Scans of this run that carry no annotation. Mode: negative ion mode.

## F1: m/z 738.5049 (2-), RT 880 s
128.7157 [2] / 152.9953 [30] / 255.2331 [12] / 256.2343 [3]
275.2020 [2] / 277.2179 [17] / 278.2187 [4] / 279.2335 [85]
280.2362 [13] / 281.2490 [100] / 282.2523 [15] / 283.2617 [5]
303.2312 [5] / 305.2492 [12] / 306.2487 [2] / 307.2647 [40]
308.2651 [6] / 309.2802 [14] / 389.3079 [2] / 415.2236 [8]
416.2294 [2] / 417.2381 [3] / 708.6571 [4] / 708.7764 [4]
1232.3170 [2]

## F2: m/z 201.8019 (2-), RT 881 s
159.8930 [3] / 164.8356 [100] / 166.8327 [31] / 201.8019 [83]

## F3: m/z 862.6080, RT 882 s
60.9275 [6] / 60.9509 [18] / 83.0944 [6] / 176.1222 [7]
213.0131 [8] / 214.9893 [100] / 298.3357 [6] / 388.7961 [7]
426.9133 [7]

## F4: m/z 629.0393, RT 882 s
89.9203 [1] / 218.9465 [3] / 365.9665 [1] / 413.7349 [1]
416.0296 [1] / 460.9926 [1] / 481.0097 [1] / 491.0481 [1]
501.0157 [1] / 609.0355 [3] / 629.0392 [100]

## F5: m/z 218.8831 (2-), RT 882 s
60.3183 [14] / 60.9462 [22] / 60.9490 [16] / 61.9874 [22]
62.2890 [12] / 67.3167 [12] / 68.9009 [14] / 82.4515 [12]
86.2488 [16] / 101.4680 [13] / 115.5394 [14] / 132.9912 [16]
142.8980 [19] / 152.7292 [15] / 154.9922 [18] / 158.8929 [41]
160.8416 [100] / 170.9871 [34] / 172.8819 [16] / 174.5654 [15]
174.9895 [82] / 175.0375 [31] / 178.9925 [66] / 190.9927 [45]
198.9821 [44] / 199.0005 [80] / 199.0186 [25] / 201.8347 [43]

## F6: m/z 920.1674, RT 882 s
218.0541 [47] / 218.0800 [100] / 635.2465 [36] / 764.0345 [29]
881.0891 [34] / 894.1942 [30] / 920.1639 [74]

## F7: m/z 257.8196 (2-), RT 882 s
218.0508 [3] / 219.8454 [42] / 221.8424 [100] / 257.8189 [3]

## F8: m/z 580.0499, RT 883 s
60.9480 [1] / 268.9363 [1] / 301.7094 [1] / 367.0353 [10]
432.0178 [1] / 491.0478 [2] / 511.0438 [1] / 527.0822 [1]
559.0396 [2] / 560.0421 [2] / 580.0502 [100]

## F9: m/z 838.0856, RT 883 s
60.9488 [33] / 65.0663 [20] / 152.9951 [39] / 170.9152 [19]
283.2657 [49] / 284.2698 [23] / 301.7074 [45] / 318.8760 [20]
435.4155 [20] / 669.3603 [20] / 703.1886 [42] / 838.0920 [100]

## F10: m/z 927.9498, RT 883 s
219.0608 [100] / 231.7981 [20] / 262.0864 [19] / 287.0807 [26]
481.8614 [27] / 558.3514 [31] / 927.9547 [97]

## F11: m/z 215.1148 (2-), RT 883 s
50.2876 [11] / 51.5542 [9] / 60.9474 [24] / 71.2757 [8]
76.3376 [8] / 80.7236 [9] / 125.8724 [100] / 128.9957 [21]
153.0915 [9] / 153.1286 [13] / 157.8625 [28] / 158.3619 [9]
159.0412 [14] / 166.9928 [47] / 167.0080 [9] / 170.8697 [11]
171.1021 [9] / 182.8596 [100] / 194.9875 [57] / 195.0052 [16]
197.1183 [26]

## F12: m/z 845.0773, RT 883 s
60.9450 [55] / 80.8997 [26] / 96.1145 [29] / 200.2051 [29]
385.3718 [29] / 463.8062 [27] / 473.9089 [30] / 702.2950 [58]
845.0714 [100]

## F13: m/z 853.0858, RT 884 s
60.0024 [10] / 60.9523 [30] / 60.9555 [18] / 178.1116 [12]
195.8723 [10] / 213.0142 [15] / 269.9016 [13] / 301.7096 [33]
331.1929 [11] / 709.0153 [37] / 853.0862 [100]

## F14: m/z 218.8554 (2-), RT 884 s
57.4014 [11] / 58.4390 [15] / 60.9511 [22] / 60.9542 [22]
61.9874 [17] / 137.8152 [15] / 144.2063 [13] / 158.8931 [21]
160.8414 [91] / 170.9867 [43] / 171.0041 [21] / 172.8840 [15]
174.9894 [100] / 175.0370 [27] / 178.9938 [69] / 179.0097 [18]
190.9923 [40] / 198.9820 [39] / 198.9995 [71] / 199.0189 [23]
201.8351 [26] / 202.8859 [18]

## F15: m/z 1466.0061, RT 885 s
134.8382 [14] / 152.9952 [100] / 269.2479 [40] / 279.2327 [89]
281.2489 [75] / 379.1556 [17] / 415.2249 [27] / 501.0370 [17]
709.0662 [30] / 742.2915 [18] / 1117.5416 [22]

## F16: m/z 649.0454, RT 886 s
213.0156 [3] / 327.0043 [1] / 344.6696 [1] / 347.0139 [2]
367.0200 [2] / 381.3757 [1] / 387.0239 [1] / 435.0232 [21]
580.0482 [3] / 629.0416 [4] / 636.1895 [1] / 649.0460 [100]

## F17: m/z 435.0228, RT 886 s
60.9470 [1] / 152.9947 [1] / 215.8656 [2] / 215.8992 [1]
301.7036 [1] / 307.0009 [1] / 327.0071 [3] / 347.0126 [2]
374.9877 [1] / 395.0122 [1] / 415.0208 [2] / 435.0232 [100]

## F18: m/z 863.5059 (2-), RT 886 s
60.9467 [100] / 74.3822 [34] / 85.2671 [36] / 147.5785 [39]
210.7067 [45] / 238.8273 [38] / 258.2254 [41] / 701.5264 [65]
701.6448 [43]

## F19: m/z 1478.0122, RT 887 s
116.1085 [3] / 152.9953 [69] / 220.2658 [3] / 255.2312 [14]
277.2178 [16] / 279.2333 [100] / 280.2351 [8] / 281.2491 [60]
282.2481 [6] / 283.2608 [5] / 301.7110 [6] / 305.2464 [6]
307.2645 [15] / 309.2790 [4] / 415.2271 [20] / 417.2412 [9]
433.2355 [10] / 697.4830 [9] / 709.2446 [6] / 723.4988 [10]
1478.0211 [12]

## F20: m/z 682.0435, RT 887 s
60.9470 [5] / 92.9947 [4] / 143.0106 [17] / 174.8606 [2]
213.0146 [38] / 229.0091 [5] / 239.0117 [4] / 265.2169 [3]
305.2310 [3] / 425.0241 [3] / 453.0337 [100] / 650.0529 [10]
682.0421 [52]

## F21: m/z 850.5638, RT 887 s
60.9426 [36] / 60.9456 [49] / 60.9696 [24] / 176.8214 [24]
230.0076 [29] / 255.2337 [100] / 327.2342 [52] / 426.3919 [42]
702.0211 [40]

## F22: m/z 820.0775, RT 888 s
60.9470 [25] / 94.9146 [11] / 269.2481 [13] / 701.6331 [21]
820.0728 [100]

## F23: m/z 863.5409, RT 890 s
60.9495 [100] / 116.9826 [48] / 213.0144 [54] / 223.1424 [49]
701.7087 [59] / 757.4059 [64]

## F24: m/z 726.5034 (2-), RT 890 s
152.9954 [19] / 255.2332 [11] / 277.2159 [5] / 279.2338 [42]
280.2360 [11] / 281.2491 [100] / 282.2527 [18] / 283.2568 [3]
307.2619 [4] / 309.2799 [2] / 415.2242 [3] / 417.2385 [4]
701.5919 [3]

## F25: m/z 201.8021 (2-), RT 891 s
159.8931 [3] / 164.8357 [100] / 166.8327 [31] / 201.8019 [84]

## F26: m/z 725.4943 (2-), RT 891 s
152.9951 [21] / 253.2163 [3] / 255.2326 [15] / 256.2360 [3]
277.2190 [12] / 278.2203 [2] / 279.2335 [59] / 279.2682 [3]
280.2376 [8] / 281.2491 [100] / 282.2525 [16] / 307.2646 [3]
413.2082 [2] / 415.2248 [6] / 417.2443 [3] / 701.7344 [2]

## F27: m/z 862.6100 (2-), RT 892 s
60.9495 [9] / 60.9528 [13] / 74.9741 [7] / 88.2203 [6]
129.0808 [6] / 131.4275 [6] / 164.7605 [6] / 213.0126 [7]
214.9898 [100] / 465.2464 [6] / 467.1861 [6] / 563.8740 [7]

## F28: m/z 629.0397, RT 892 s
60.9510 [2] / 363.2905 [1] / 377.9956 [1] / 380.8569 [1]
416.0287 [1] / 438.7622 [1] / 481.0088 [2] / 501.0115 [1]
521.0172 [1] / 609.0320 [2] / 629.0392 [100]

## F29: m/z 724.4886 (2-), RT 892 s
112.4334 [3] / 150.2380 [3] / 152.9955 [34] / 181.6787 [3]
255.2330 [31] / 277.2175 [32] / 278.2189 [5] / 279.2019 [4]
279.2334 [73] / 280.2344 [8] / 281.2488 [100] / 282.2513 [15]
283.2629 [8] / 284.2680 [5] / 327.2310 [5] / 358.7777 [3]
391.2271 [4] / 415.2238 [6] / 702.4282 [3] / 702.7886 [4]
1110.7898 [4] / 1179.9736 [4]

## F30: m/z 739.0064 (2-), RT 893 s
110.1842 [3] / 152.9953 [34] / 210.0140 [4] / 255.2318 [12]
277.2159 [12] / 279.2010 [4] / 279.2336 [73] / 280.2343 [12]
281.2490 [100] / 282.2525 [13] / 283.2617 [9] / 284.2663 [3]
303.2314 [4] / 305.2461 [11] / 306.2517 [3] / 307.2644 [40]
308.2661 [4] / 309.2810 [19] / 415.2253 [10] / 443.2558 [3]
469.5704 [3] / 703.6055 [6] / 703.7297 [3] / 788.7046 [3]

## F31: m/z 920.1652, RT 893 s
348.9787 [39] / 351.2835 [41] / 512.0483 [42] / 609.1699 [36]
703.7454 [46] / 742.1772 [42] / 920.1674 [100]

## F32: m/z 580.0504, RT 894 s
60.9470 [1] / 60.9503 [1] / 231.2150 [1] / 284.7582 [1]
367.0357 [8] / 432.0144 [1] / 491.0459 [2] / 511.0496 [1]
540.0328 [1] / 540.1167 [1] / 559.0352 [2] / 560.0430 [2]
580.0501 [100]

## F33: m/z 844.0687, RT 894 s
60.9475 [100] / 75.0215 [35] / 131.9645 [32] / 174.9277 [35]
702.6755 [74]

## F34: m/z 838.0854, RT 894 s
88.0799 [19] / 152.9963 [26] / 219.0659 [81] / 246.2689 [20]
648.6139 [23] / 678.4094 [21] / 838.0910 [100]

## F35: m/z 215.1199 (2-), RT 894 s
53.9586 [6] / 56.6185 [7] / 58.5495 [6] / 59.1409 [6]
60.6252 [9] / 112.2559 [6] / 125.8724 [100] / 126.8798 [7]
128.9950 [16] / 153.0912 [8] / 153.1277 [19] / 154.4050 [6]
154.9469 [6] / 157.8629 [21] / 159.0423 [14] / 162.4113 [6]
166.9924 [30] / 167.0072 [6] / 171.1030 [10] / 173.8299 [7]
177.9041 [6] / 182.8593 [63] / 194.8136 [7] / 194.9872 [59]
195.0057 [13] / 197.1173 [17] / 211.6991 [8] / 218.1073 [39]

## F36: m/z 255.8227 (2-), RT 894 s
217.8498 [2] / 219.8454 [100]

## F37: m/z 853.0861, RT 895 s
71.0829 [9] / 213.0143 [26] / 218.0699 [67] / 853.0891 [100]

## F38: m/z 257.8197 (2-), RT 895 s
203.8322 [2] / 219.8455 [43] / 221.8424 [100] / 257.8186 [3]

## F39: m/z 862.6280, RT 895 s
60.9474 [100] / 116.8722 [33] / 118.1319 [30] / 213.0131 [38]
324.2374 [38] / 552.2734 [44] / 702.1100 [65]

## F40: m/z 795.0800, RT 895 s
63.9596 [22] / 151.9184 [23] / 179.0464 [20] / 213.0150 [40]
218.9133 [41] / 218.9404 [79] / 284.9425 [24] / 457.0493 [22]
795.0875 [100]

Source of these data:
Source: Danio rerio
Mass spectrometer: Thermo Q Exactive HF-X Orbitrap
Material: muscle
Genotype: tango2 mutant
Time: 4 weeks
Method: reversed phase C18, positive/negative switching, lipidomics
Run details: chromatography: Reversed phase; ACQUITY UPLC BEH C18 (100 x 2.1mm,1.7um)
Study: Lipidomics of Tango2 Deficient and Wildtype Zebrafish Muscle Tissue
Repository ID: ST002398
